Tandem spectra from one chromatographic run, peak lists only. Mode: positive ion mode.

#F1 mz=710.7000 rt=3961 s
Peak;mz;Height (%)
1;654.5082;100
2;647.9033;6
3;598.4448;72
4;597.4410;13
5;542.3853;9
6;483.0222;6
7;292.3025;11
8;109.1022;10
9;97.1015;6
10;95.0841;7

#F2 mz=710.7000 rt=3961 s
Peak;mz;Height (%)
1;694.0012;7
2;692.9780;30
3;691.9553;17
4;675.9246;4
5;654.7537;100
6;653.7941;38
7;652.8704;11
8;634.9208;6
9;483.7149;4
10;441.6504;4

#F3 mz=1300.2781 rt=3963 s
Peak;mz;Height (%)
1;1283.4553;100
2;1265.5502;35
3;1243.3739;34
4;1035.8223;34
5;963.1361;34
6;739.8177;30
7;697.6108;43
8;688.6602;34
9;663.4736;29
10;562.3788;29

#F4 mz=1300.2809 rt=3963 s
Peak;mz;Height (%)
1;1282.4480;100
2;1213.1423;34
3;1126.6311;65
4;1082.0620;32
5;1058.4728;41
6;777.1385;38
7;738.8683;36
8;697.8369;43
9;687.1911;48
10;626.5416;31

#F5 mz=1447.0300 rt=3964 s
Peak;mz;Height (%)
1;1402.1547;11
2;899.8477;10
3;881.7428;11
4;872.8597;50
5;871.7847;100
6;854.8475;18
7;853.8882;70
8;843.8378;9
9;576.8208;11
10;575.7350;27

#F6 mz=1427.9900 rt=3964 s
Peak;mz;Height (%)
1;1298.1744;18
2;1263.1747;13
3;1233.6603;8
4;578.5143;21
5;577.5101;33
6;576.5049;34
7;575.5021;15
8;276.9732;21
9;275.9727;15
10;274.9689;100

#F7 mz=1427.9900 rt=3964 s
Peak;mz;Height (%)
1;880.8099;8
2;853.7516;32
3;852.8538;80
4;851.7568;100
5;850.8070;59
6;849.8492;20
7;578.7432;22
8;577.8397;16
9;576.8325;30
10;575.6360;19

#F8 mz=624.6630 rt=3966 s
Peak;mz;Height (%)
1;607.8957;9
2;606.8842;100
3;605.8459;15
4;588.8679;9
5;536.7899;8
6;522.7632;11
7;508.7493;8
8;357.4272;20

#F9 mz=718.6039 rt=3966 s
Peak;mz;Height (%)
1;577.5187;12
2;524.5758;76
3;184.0732;100
4;140.1433;2
5;123.1172;3
6;109.1014;3
7;97.1011;2
8;95.0858;3

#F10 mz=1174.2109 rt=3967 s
Peak;mz;Height (%)
1;1156.5397;16
2;1142.5377;4
3;1012.3346;6
4;998.0208;4
5;688.0117;6
6;669.8300;5
7;650.9343;100
8;622.9333;4
9;613.8787;4
10;587.6744;7

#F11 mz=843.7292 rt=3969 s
Peak;mz;Height (%)
1;825.9611;35
2;702.9548;2
3;682.0238;9
4;658.8208;15
5;184.8314;6
6;184.1173;100

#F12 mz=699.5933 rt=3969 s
Peak;mz;Height (%)
1;681.7996;53
2;680.9034;5
3;447.4383;5
4;430.3115;3
5;429.4404;100
6;385.4475;2
7;375.4055;15
8;357.3950;49

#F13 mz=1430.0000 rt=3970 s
Peak;mz;Height (%)
1;1412.9232;32
2;1372.4567;27
3;978.4733;31
4;855.8334;45
5;854.6720;40
6;853.8180;100
7;852.9462;60
8;851.7069;31
9;577.7770;24
10;427.3475;23

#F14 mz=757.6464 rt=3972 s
Peak;mz;Height (%)
1;740.8425;14
2;739.9784;88
3;739.1289;17
4;721.9791;13
5;699.8883;100
6;699.0292;10
7;698.1702;8
8;681.9111;8
9;616.9224;9
10;505.5325;12

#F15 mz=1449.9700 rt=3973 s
Peak;mz;Height (%)
1;903.7417;6
2;877.8075;21
3;876.7227;6
4;875.6836;100
5;849.6880;91
6;847.6710;22
7;603.7503;5
8;601.6721;35
9;575.6697;38
10;573.7102;7

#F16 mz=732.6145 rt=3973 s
Peak;mz;Height (%)
1;193.0164;9
2;184.0733;100
3;124.9998;2
4;120.9955;57
5;102.9850;16

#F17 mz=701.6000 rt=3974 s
Peak;mz;Height (%)
1;111.1168;3
2;106.9964;39
3;106.0040;13
4;105.0006;100
5;97.1013;7

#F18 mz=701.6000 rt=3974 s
Peak;mz;Height (%)
1;683.8111;64
2;682.8443;80
3;431.4453;57
4;430.4653;100
5;429.4516;67
6;376.4200;12
7;375.3999;9
8;359.4050;24
9;358.4160;51
10;357.4021;39

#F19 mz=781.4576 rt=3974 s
Peak;mz;Height (%)
1;764.6774;19
2;764.0309;13
3;408.1093;3
4;407.5027;100
5;340.0977;15

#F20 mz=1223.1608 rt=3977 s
Peak;mz;Height (%)
1;1215.2257;27
2;1206.6785;23
3;1205.5394;45
4;1204.6587;18
5;699.9937;36
6;699.0585;100
7;697.9445;22
8;619.7330;21
9;612.6317;30
10;590.6618;22

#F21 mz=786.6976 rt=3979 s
Peak;mz;Height (%)
1;769.8790;8
2;768.9060;31
3;767.9860;12
4;728.9839;5
5;699.8700;41
6;601.7397;5
7;392.4094;41
8;364.4096;38
9;184.8855;8
10;184.1123;100

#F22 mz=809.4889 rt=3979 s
Peak;mz;Height (%)
1;792.0394;100
2;791.0343;47
3;766.9099;26
4;753.8750;56
5;751.8914;20
6;750.9078;91
7;750.2556;21
8;711.9005;27
9;683.6317;17
10;524.7707;22

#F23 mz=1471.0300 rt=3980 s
Peak;mz;Height (%)
1;1452.9056;77
2;1210.1787;57
3;1107.3038;68
4;899.8062;58
5;897.1410;95
6;895.8010;70
7;894.5819;100
8;868.8242;69
9;853.7279;60
10;851.7457;63

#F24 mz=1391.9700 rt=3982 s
Peak;mz;Height (%)
1;1374.4911;78
2;1345.0400;39
3;1331.6598;100
4;1300.6002;53
5;1024.0464;57
6;868.8751;43
7;819.5762;93
8;817.7723;33
9;790.1823;39
10;763.8447;38

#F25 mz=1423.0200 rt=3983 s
Peak;mz;Height (%)
1;1405.3445;21
2;876.7866;30
3;875.9270;39
4;850.8218;76
5;849.7731;80
6;848.7704;100
7;847.7488;68
8;576.7769;30
9;575.7165;30
10;573.8016;50

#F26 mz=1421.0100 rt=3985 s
Peak;mz;Height (%)
1;1358.8289;33
2;1332.7401;54
3;937.2208;36
4;882.7743;42
5;871.8805;100
6;848.7125;40
7;845.6986;40
8;828.6853;47
9;818.6306;57
10;799.9471;46

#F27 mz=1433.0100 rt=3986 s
Peak;mz;Height (%)
1;1415.5035;45
2;1401.7660;38
3;1341.9866;55
4;1138.3866;40
5;885.9009;59
6;871.7334;57
7;828.7112;100
8;753.7961;47
9;702.8539;39
10;576.7531;44

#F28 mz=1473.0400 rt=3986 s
Peak;mz;Height (%)
1;899.7559;27
2;898.7430;58
3;897.7626;100
4;880.7312;31
5;879.7928;45
6;872.6987;39
7;871.7253;87
8;854.7439;35
9;853.7610;58
10;575.8821;19

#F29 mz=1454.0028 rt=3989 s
Peak;mz;Height (%)
1;881.8936;62
2;879.8230;85
3;878.8650;91
4;877.8115;78
5;876.8877;100
6;866.8115;70
7;852.8490;81
8;851.7867;82
9;850.8268;47
10;577.7920;63

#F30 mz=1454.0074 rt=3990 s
Peak;mz;Height (%)
1;879.7421;50
2;878.7179;100
3;877.7168;100
4;876.7671;52
5;875.7311;27
6;852.8247;63
7;851.7413;93
8;850.7701;86
9;849.7460;51
10;602.8070;36

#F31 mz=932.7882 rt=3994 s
Peak;mz;Height (%)
1;603.5386;3
2;184.0731;100
3;124.9997;2

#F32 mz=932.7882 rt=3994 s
Peak;mz;Height (%)
1;916.0571;22
2;915.1239;60
3;899.0764;14
4;898.0594;100
5;882.0680;99
6;880.0593;25
7;870.0842;11
8;615.7524;27
9;603.7972;31
10;577.7348;18

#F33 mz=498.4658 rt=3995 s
Peak;mz;Height (%)
1;480.7171;49
2;339.5070;100

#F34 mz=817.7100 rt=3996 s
Peak;mz;Height (%)
1;799.9210;30
2;785.7939;2
3;676.9396;3
4;632.8087;58
5;631.8031;6
6;185.1931;7
7;184.1628;100

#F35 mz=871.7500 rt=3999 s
Peak;mz;Height (%)
1;854.0444;47
2;853.2133;11
3;814.0127;2
4;686.9607;13
5;685.7903;3
6;615.7075;12
7;588.7574;3
8;575.8756;4
9;185.1118;14
10;184.1866;100

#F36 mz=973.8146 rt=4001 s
Peak;mz;Height (%)
1;957.3143;9
2;956.1926;100
3;955.4224;30
4;916.0972;7
5;915.0231;6
6;914.1187;6
7;913.1720;6
8;911.2054;8
9;898.1276;9
10;880.0654;8

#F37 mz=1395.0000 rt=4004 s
Peak;mz;Height (%)
1;1377.3065;81
2;1360.3447;49
3;1031.6151;42
4;999.2129;39
5;871.2174;100
6;834.7382;48
7;822.6791;99
8;701.6843;39
9;667.7641;53
10;548.7980;47

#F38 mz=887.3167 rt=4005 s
Peak;mz;Height (%)
1;871.0137;8
2;870.0117;82
3;869.1002;100
4;830.9119;9
5;829.9569;8
6;829.0387;11
7;827.9866;13
8;827.0149;19
9;575.7640;10
10;184.1106;22

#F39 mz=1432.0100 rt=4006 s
Peak;mz;Height (%)
1;1414.6917;100
2;1413.7289;91
3;1373.5735;91
4;1148.5425;67
5;855.9492;64
6;854.9113;97
7;847.6417;47
8;829.7249;59
9;642.0159;45
10;634.0358;46

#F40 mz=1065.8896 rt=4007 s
Peak;mz;Height (%)
1;1034.1759;100
2;1017.1549;5
3;994.1340;14
4;825.9022;6
5;702.8239;3
6;561.7428;21
7;505.5710;54
8;473.5368;9
9;456.5281;4
10;433.4937;6

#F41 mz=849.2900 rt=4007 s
Peak;mz;Height (%)
1;575.5026;38
2;299.0615;42
3;274.9690;69
4;239.0945;63
5;226.0425;43
6;225.0426;100
7;222.0845;41
8;221.0838;99
9;184.0730;70
10;149.0448;72

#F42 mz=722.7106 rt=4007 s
Peak;mz;Height (%)
1;706.0032;42
2;704.9542;100
3;704.1394;24
4;686.8956;7
5;664.8986;47
6;663.7682;5
7;659.8807;8
8;646.9281;23
9;524.8535;8
10;184.2273;12

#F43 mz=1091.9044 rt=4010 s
Peak;mz;Height (%)
1;1060.1519;100
2;1043.1143;5
3;1020.1067;14
4;825.8701;6
5;728.7625;3
6;587.7113;26
7;505.5207;50
8;473.5013;9
9;456.5197;4
10;433.4581;6

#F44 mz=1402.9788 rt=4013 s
Peak;mz;Height (%)
1;1386.6196;100
2;1367.7490;67
3;1297.0548;68
4;1079.3574;63
5;854.6400;47
6;853.2472;56
7;825.7738;62
8;800.9736;51
9;701.7531;57
10;621.3601;54

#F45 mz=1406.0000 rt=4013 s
Peak;mz;Height (%)
1;1395.7124;34
2;1388.5601;50
3;1387.5781;100
4;1370.9810;16
5;1345.6879;21
6;1270.4740;15
7;1119.4495;14
8;819.9690;22
9;803.9308;14
10;703.0655;23

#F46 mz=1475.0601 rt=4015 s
Peak;mz;Height (%)
1;900.7563;57
2;899.7344;94
3;882.8734;32
4;881.7549;55
5;872.8208;54
6;871.7495;100
7;854.7006;23
8;853.7181;49
9;603.8193;20
10;575.7360;17

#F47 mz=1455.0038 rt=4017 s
Peak;mz;Height (%)
1;881.7965;44
2;880.7494;75
3;879.8346;60
4;878.7885;60
5;853.7174;41
6;852.8126;81
7;851.8451;100
8;850.9147;29
9;604.8546;32
10;577.7841;27

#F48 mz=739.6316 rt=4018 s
Peak;mz;Height (%)
1;722.8683;16
2;721.9865;100
3;721.1788;15
4;683.7161;69
5;682.0416;15
6;608.9268;64
7;496.6861;12
8;468.6943;14
9;466.6822;9
10;440.6780;10

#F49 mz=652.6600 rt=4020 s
Peak;mz;Height (%)
1;635.7963;4
2;634.8770;100
3;634.1581;4
4;616.8381;9
5;370.4540;8
6;302.3619;10

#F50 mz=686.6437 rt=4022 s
Peak;mz;Height (%)
1;669.8566;76
2;668.8917;100
3;667.9171;32
4;651.9454;42
5;651.1951;13
6;628.8195;12
7;609.9238;10
8;431.2506;34
9;430.2780;11
10;429.2920;16

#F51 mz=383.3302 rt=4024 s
Peak;mz;Height (%)
1;354.7771;66
2;327.1165;46
3;323.3041;100
4;271.3120;93
5;253.2885;62
6;243.2973;59
7;183.1866;68
8;149.1844;52
9;145.1283;51
10;107.0758;53

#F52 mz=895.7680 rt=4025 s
Peak;mz;Height (%)
1;878.0167;100
2;877.3174;10
3;836.9940;13
4;836.0143;17
5;613.6790;15
6;552.7236;9
7;526.7194;8
8;525.7515;44
9;524.7896;22
10;184.1847;41

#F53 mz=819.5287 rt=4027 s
Peak;mz;Height (%)
1;802.6610;68
2;801.9795;100
3;801.0302;47
4;763.9957;14
5;634.7678;92
6;633.7804;15
7;462.6699;17
8;322.1597;70
9;185.0547;13
10;184.0839;61

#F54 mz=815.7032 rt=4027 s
Peak;mz;Height (%)
1;797.9214;62
2;630.8123;11
3;423.4803;14
4;393.3989;40
5;392.4003;46
6;390.4706;4
7;365.3709;18
8;364.3736;26
9;184.9539;5
10;184.1168;100

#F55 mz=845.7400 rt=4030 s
Peak;mz;Height (%)
1;827.9940;27
2;827.0935;4
3;704.9740;13
4;660.8156;28
5;659.9041;3
6;589.6875;2
7;184.9893;7
8;184.1014;100

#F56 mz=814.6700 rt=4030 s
Peak;mz;Height (%)
1;796.9242;40
2;796.0498;3
3;629.7543;16
4;451.5497;32
5;425.5145;6
6;423.5183;36
7;392.4020;100
8;390.3939;14
9;364.3792;59
10;184.1305;24

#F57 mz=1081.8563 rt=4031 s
Peak;mz;Height (%)
1;1064.3835;100
2;1063.3846;97
3;1050.1526;86
4;1049.2209;47
5;1024.2386;26
6;1021.8262;24
7;781.7037;68
8;521.5240;22
9;520.6531;23
10;519.8468;20

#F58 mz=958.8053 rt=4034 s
Peak;mz;Height (%)
1;942.1652;26
2;941.2605;81
3;940.2570;22
4;924.0784;98
5;923.3788;24
6;908.0554;100
7;906.1127;38
8;659.7227;20
9;641.7751;24
10;603.8291;43

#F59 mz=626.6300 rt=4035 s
Peak;mz;Height (%)
1;626.6254;22
2;608.6208;17
3;607.6625;8
4;370.3953;67
5;369.3920;100
6;368.3888;44
7;353.3969;9
8;297.3347;8
9;296.3310;8
10;283.2819;7

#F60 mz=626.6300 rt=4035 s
Peak;mz;Height (%)
1;608.8950;100
2;607.8858;80
3;371.1929;38

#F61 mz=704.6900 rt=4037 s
Peak;mz;Height (%)
1;686.6794;7
2;340.2933;4
3;310.3110;6
4;292.3003;6
5;185.0773;7
6;184.0732;100
7;123.1166;4
8;109.1012;4
9;97.1014;4
10;95.0856;4

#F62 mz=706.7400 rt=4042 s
Peak;mz;Height (%)
1;689.8634;23
2;688.8958;100
3;687.9827;12
4;670.9265;4
5;648.8180;6
6;565.8344;3
7;564.6942;7
8;369.4366;10
9;338.3538;4
10;184.1070;30

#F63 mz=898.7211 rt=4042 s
Peak;mz;Height (%)
1;881.9530;9
2;881.0966;29
3;880.1251;27
4;841.0251;13
5;839.1826;6
6;713.9928;23
7;616.8274;24
8;615.7167;15
9;614.7559;6
10;184.1238;100

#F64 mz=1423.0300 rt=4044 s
Peak;mz;Height (%)
1;1404.7786;23
2;876.9417;33
3;850.7397;84
4;849.7638;65
5;848.7715;100
6;847.7888;70
7;822.7505;32
8;821.8146;39
9;575.6781;35
10;574.6073;22

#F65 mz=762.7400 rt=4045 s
Peak;mz;Height (%)
1;745.9458;30
2;745.0640;9
3;577.7731;18
4;547.7253;22
5;545.6919;14
6;521.6624;31
7;519.6728;28
8;493.6562;100
9;491.6663;30
10;184.1706;12

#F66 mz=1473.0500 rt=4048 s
Peak;mz;Height (%)
1;899.8135;53
2;897.7808;48
3;882.8700;58
4;881.8572;25
5;879.8597;45
6;877.8282;28
7;871.7308;100
8;869.7827;28
9;771.6713;29
10;602.6406;25

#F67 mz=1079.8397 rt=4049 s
Peak;mz;Height (%)
1;540.5981;18
2;539.5945;12
3;526.5775;7
4;525.5805;8
5;502.3809;9
6;501.3827;13
7;473.3521;6
8;374.3789;8
9;184.0731;100
10;95.0854;6

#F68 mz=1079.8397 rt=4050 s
Peak;mz;Height (%)
1;1062.2229;51
2;1048.1843;81
3;779.7002;68
4;555.0101;67
5;547.6049;36
6;541.9017;51
7;540.8015;78
8;539.8226;100
9;502.6869;40
10;473.4984;35

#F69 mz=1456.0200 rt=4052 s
Peak;mz;Height (%)
1;1298.4532;8
2;605.5447;13
3;604.5372;22
4;603.5311;12
5;579.5267;8
6;578.5196;15
7;577.5153;20
8;275.9726;15
9;274.9692;100
10;265.2521;9

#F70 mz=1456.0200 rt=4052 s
Peak;mz;Height (%)
1;880.7975;49
2;879.7698;68
3;878.8695;88
4;877.7992;56
5;852.7565;100
6;851.7642;82
7;605.8440;30
8;604.9214;48
9;578.8480;37
10;577.7328;49

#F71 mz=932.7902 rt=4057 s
Peak;mz;Height (%)
1;916.0842;29
2;915.1161;60
3;914.1975;23
4;898.0145;100
5;881.9915;89
6;880.1274;33
7;641.8533;24
8;631.8447;14
9;605.7875;19
10;577.7246;77

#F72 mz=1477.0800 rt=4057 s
Peak;mz;Height (%)
1;902.7681;47
2;901.8698;62
3;900.7605;46
4;899.7461;50
5;876.8649;83
6;875.8319;100
7;874.8760;32
8;873.7656;44
9;855.6271;31
10;601.8761;31

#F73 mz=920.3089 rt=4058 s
Peak;mz;Height (%)
1;369.1215;10
2;355.0700;15
3;299.0618;54
4;295.1033;28
5;281.0512;31
6;239.0948;65
7;225.0429;97
8;221.0842;100
9;167.0554;25
10;149.0449;61

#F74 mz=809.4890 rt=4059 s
Peak;mz;Height (%)
1;792.7363;85
2;792.1294;100
3;791.0043;28
4;753.9215;18
5;750.8759;40
6;749.7896;30
7;685.8976;9
8;684.9498;9
9;433.9399;11
10;340.1515;60

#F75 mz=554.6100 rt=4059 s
Peak;mz;Height (%)
1;554.6147;100
2;536.6052;6
3;535.6012;17
4;301.3296;3
5;300.3262;3
6;298.3382;5
7;297.3349;32
8;296.3315;24

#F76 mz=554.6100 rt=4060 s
Peak;mz;Height (%)
1;536.8918;7
2;535.9368;100

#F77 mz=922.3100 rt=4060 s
Peak;mz;Height (%)
1;552.6069;56
2;299.0615;52
3;295.1027;25
4;281.0505;26
5;239.0946;62
6;225.0428;100
7;222.0844;25
8;221.0840;97
9;167.0552;25
10;149.0448;67

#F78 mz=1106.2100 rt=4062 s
Peak;mz;Height (%)
1;554.6141;48
2;553.6107;100
3;552.6073;50
4;297.3346;3
5;296.3311;4

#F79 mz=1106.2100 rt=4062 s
Peak;mz;Height (%)
1;555.4791;3
2;554.7589;49
3;553.8062;100
4;552.8572;49

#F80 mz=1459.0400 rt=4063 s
Peak;mz;Height (%)
1;1441.5106;100
2;1440.7078;70
3;1395.0839;57
4;1317.4547;51
5;1174.1523;48
6;936.0380;64
7;853.8510;94
8;852.0975;53
9;682.9241;52
10;620.5518;48

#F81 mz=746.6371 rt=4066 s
Peak;mz;Height (%)
1;728.9576;8
2;728.0801;3
3;605.7714;25
4;553.4255;4
5;552.7831;100
6;184.1814;10

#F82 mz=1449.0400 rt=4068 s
Peak;mz;Height (%)
1;1043.7791;52
2;901.0018;43
3;875.7672;100
4;874.8778;91
5;873.8295;59
6;872.5662;74
7;849.8002;80
8;847.3711;67
9;602.8857;58
10;600.9723;43

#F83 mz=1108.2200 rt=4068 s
Peak;mz;Height (%)
1;556.6200;16
2;555.6174;71
3;554.6138;100
4;553.6104;64
5;552.6083;16
6;298.3359;3
7;297.3349;5
8;296.3291;2

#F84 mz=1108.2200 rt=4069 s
Peak;mz;Height (%)
1;556.7935;19
2;555.7954;70
3;554.8075;100
4;553.8196;68
5;552.8425;17

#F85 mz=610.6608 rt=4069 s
Peak;mz;Height (%)
1;591.6674;12
2;400.9823;14
3;356.0701;25
4;355.0698;100
5;299.0620;29
6;285.0095;50
7;281.0511;17
8;239.0946;18
9;221.0838;30
10;149.0445;19

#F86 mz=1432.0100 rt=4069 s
Peak;mz;Height (%)
1;1414.2244;26
2;1263.2020;23
3;1175.2793;18
4;881.1475;22
5;855.8302;22
6;854.9026;58
7;854.0042;100
8;853.0417;52
9;851.8727;19
10;578.7892;32

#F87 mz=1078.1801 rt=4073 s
Peak;mz;Height (%)
1;554.6138;52
2;553.6103;100
3;552.6069;48
4;526.5825;48
5;525.5793;100
6;524.5755;52
7;297.3342;21
8;296.3308;30
9;269.3029;7
10;268.2997;10

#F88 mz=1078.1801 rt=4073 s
Peak;mz;Height (%)
1;554.8217;38
2;553.8127;100
3;552.8486;64
4;526.7859;29
5;525.7960;86
6;524.7880;58

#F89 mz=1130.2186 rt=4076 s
Peak;mz;Height (%)
1;1112.3927;5
2;578.8525;100
3;577.8488;12
4;555.0302;2
5;553.8505;7
6;552.8239;93
7;543.7297;3
8;527.5273;3
9;501.5750;7

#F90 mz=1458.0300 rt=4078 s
Peak;mz;Height (%)
1;1449.4385;38
2;1440.6320;33
3;880.7776;65
4;879.7668;77
5;878.9929;50
6;854.7513;62
7;853.8459;48
8;852.2736;100
9;850.6096;37
10;604.7585;32

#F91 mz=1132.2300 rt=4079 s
Peak;mz;Height (%)
1;723.9597;2
2;580.6385;100
3;579.6316;2
4;552.6074;83
5;529.4123;11
6;527.4066;4
7;388.3944;7
8;300.3252;7
9;296.3318;5
10;184.0733;3

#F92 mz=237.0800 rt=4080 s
Peak;mz;Height (%)
1;237.0830;12
2;195.0359;100
3;134.9785;7
4;116.9680;46

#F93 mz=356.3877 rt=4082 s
Peak;mz;Height (%)
1;340.2152;6
2;339.3009;100
3;319.2626;3
4;301.3635;2
5;293.7377;2
6;269.1598;2
7;267.0935;2

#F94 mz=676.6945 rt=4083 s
Peak;mz;Height (%)
1;659.8954;90
2;658.9182;100
3;657.9531;34
4;648.9917;9
5;646.8638;8
6;644.9226;9
7;643.9554;5
8;641.9509;13
9;640.8889;7
10;364.4106;7

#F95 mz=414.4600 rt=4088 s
Peak;mz;Height (%)
1;395.7799;5
2;360.0527;3
3;359.1388;100

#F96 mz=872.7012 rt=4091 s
Peak;mz;Height (%)
1;856.0135;4
2;855.1082;22
3;854.0575;15
4;814.9952;3
5;813.1002;3
6;687.8789;51
7;608.7113;3
8;590.7764;2
9;184.9824;7
10;184.1049;100

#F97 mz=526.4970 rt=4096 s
Peak;mz;Height (%)
1;526.7061;100
2;525.8207;15

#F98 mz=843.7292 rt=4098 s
Peak;mz;Height (%)
1;827.0283;12
2;826.0160;65
3;825.0343;5
4;783.9700;4
5;658.7820;44
6;657.7097;4
7;452.6768;3
8;393.4097;4
9;392.4719;8
10;184.1119;100

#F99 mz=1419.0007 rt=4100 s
Peak;mz;Height (%)
1;1401.6339;74
2;1388.2206;64
3;1383.6019;43
4;1262.3104;46
5;1187.7548;37
6;872.6938;50
7;871.6965;39
8;853.8390;92
9;844.7659;100
10;816.8390;36

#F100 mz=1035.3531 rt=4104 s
Peak;mz;Height (%)
1;1018.1469;70
2;1017.1357;100
3;1002.1462;35
4;613.7621;18
5;585.7391;19
6;554.0383;27
7;552.8265;31
8;484.0405;22
9;482.8423;21
10;473.4902;31

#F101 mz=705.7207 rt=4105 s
Peak;mz;Height (%)
1;689.0132;16
2;687.9510;100
3;686.9418;24
4;670.0027;10
5;647.9028;6
6;645.9518;7
7;579.8269;6
8;574.8173;6
9;550.8337;5
10;184.1494;20

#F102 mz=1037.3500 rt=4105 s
Peak;mz;Height (%)
1;1020.2655;45
2;1019.3888;100
3;979.1154;35
4;978.2902;42
5;975.4554;24
6;896.1462;31
7;740.7577;29
8;629.8281;26
9;587.7563;50
10;504.5597;23

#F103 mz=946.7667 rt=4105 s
Peak;mz;Height (%)
1;929.1266;61
2;887.9689;63
3;801.9197;61
4;790.9158;55
5;783.8792;86
6;759.8193;72
7;601.7189;70
8;599.7369;100
9;493.5620;66
10;491.5426;67

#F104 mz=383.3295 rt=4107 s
Peak;mz;Height (%)
1;366.4532;61
2;364.7437;35
3;327.3344;34
4;325.3871;20
5;243.2635;41
6;229.2507;22
7;211.2208;24
8;187.2238;22
9;157.1575;100
10;149.1706;20

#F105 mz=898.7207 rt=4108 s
Peak;mz;Height (%)
1;882.1047;8
2;881.1238;47
3;880.1324;32
4;839.0159;5
5;785.9471;8
6;713.9354;22
7;711.8424;4
8;634.7738;5
9;613.7780;6
10;184.2047;100

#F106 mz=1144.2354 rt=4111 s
Peak;mz;Height (%)
1;1126.3931;34
2;891.9333;23
3;592.8931;100
4;585.8297;14
5;583.5349;26
6;578.9543;15
7;557.7287;16
8;554.4373;13
9;552.8394;43
10;541.5377;23

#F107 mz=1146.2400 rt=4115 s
Peak;mz;Height (%)
1;1128.2571;14
2;1114.2145;100
3;1097.2174;6
4;1074.1350;9
5;594.8135;40
6;593.9247;9
7;585.6379;9
8;561.6912;22
9;552.7844;16
10;538.9044;6

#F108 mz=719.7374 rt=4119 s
Peak;mz;Height (%)
1;702.8705;25
2;701.9177;100
3;700.8939;43
4;684.0328;17
5;663.7963;15
6;662.8236;19
7;659.8422;17
8;578.7152;88
9;525.8423;16
10;184.0478;15

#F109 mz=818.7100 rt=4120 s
Peak;mz;Height (%)
1;801.9099;100
2;801.0408;26
3;633.7622;50
4;577.6619;36
5;576.6738;23
6;575.7426;32
7;549.6555;100
8;548.6371;83
9;547.6475;69
10;546.6539;34

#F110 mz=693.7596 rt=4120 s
Peak;mz;Height (%)
1;676.8602;51
2;675.9558;100
3;675.0179;26
4;658.8854;13
5;635.3795;8
6;634.0119;9
7;593.0421;15
8;552.8923;17
9;273.3271;17
10;231.2836;12

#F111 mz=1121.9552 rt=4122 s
Peak;mz;Height (%)
1;1104.3165;2
2;1091.0353;3
3;1090.1930;100
4;1073.2068;5
5;1050.1096;12
6;882.0164;4
7;702.7354;3
8;561.5955;40
9;529.5569;5
10;489.4045;4

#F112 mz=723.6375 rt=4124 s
Peak;mz;Height (%)
1;706.9041;31
2;705.9437;100
3;704.9744;53
4;687.9357;23
5;679.9238;18
6;665.8163;25
7;625.8668;16
8;606.9008;17
9;599.7919;17
10;578.8973;21

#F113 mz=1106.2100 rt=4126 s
Peak;mz;Height (%)
1;554.6138;48
2;553.6104;100
3;552.6071;48
4;297.3339;2
5;296.3311;4

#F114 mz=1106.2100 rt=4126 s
Peak;mz;Height (%)
1;554.8265;49
2;553.8293;100
3;552.9003;51

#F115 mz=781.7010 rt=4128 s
Peak;mz;Height (%)
1;764.9750;25
2;763.9709;55
3;763.2028;8
4;746.7935;34
5;725.8270;100
6;723.8372;11
7;722.7706;38
8;669.7855;11
9;650.9167;16
10;552.8017;8

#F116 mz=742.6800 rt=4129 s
Peak;mz;Height (%)
1;724.9486;22
2;723.9495;15
3;683.7391;5
4;601.7053;24
5;553.6938;17
6;552.7660;9
7;525.6517;100
8;524.6664;70
9;523.6243;18
10;440.5417;5

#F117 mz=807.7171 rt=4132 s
Peak;mz;Height (%)
1;798.8420;21
2;791.1010;43
3;790.1127;100
4;789.3403;54
5;751.9932;45
6;749.9199;19
7;748.8905;47
8;684.0127;46
9;551.9376;22
10;550.8713;24

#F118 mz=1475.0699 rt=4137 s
Peak;mz;Height (%)
1;900.7246;83
2;899.7698;99
3;882.7130;31
4;881.6682;62
5;876.1039;14
6;872.8170;58
7;871.6578;100
8;854.8510;54
9;853.7133;53
10;603.6953;22

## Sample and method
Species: Homo sapiens
MS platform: LTQ Orbitrap Velos
Preparation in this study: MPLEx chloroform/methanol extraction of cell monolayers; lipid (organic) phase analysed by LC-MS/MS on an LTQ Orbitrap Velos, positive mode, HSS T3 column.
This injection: material: primary human airway epithelial cells; method: lipidomics LC-MS/MS positive mode, HSS T3 column, LTQ Orbitrap Velos; time: 0 h; treatment: mock infection
Dataset: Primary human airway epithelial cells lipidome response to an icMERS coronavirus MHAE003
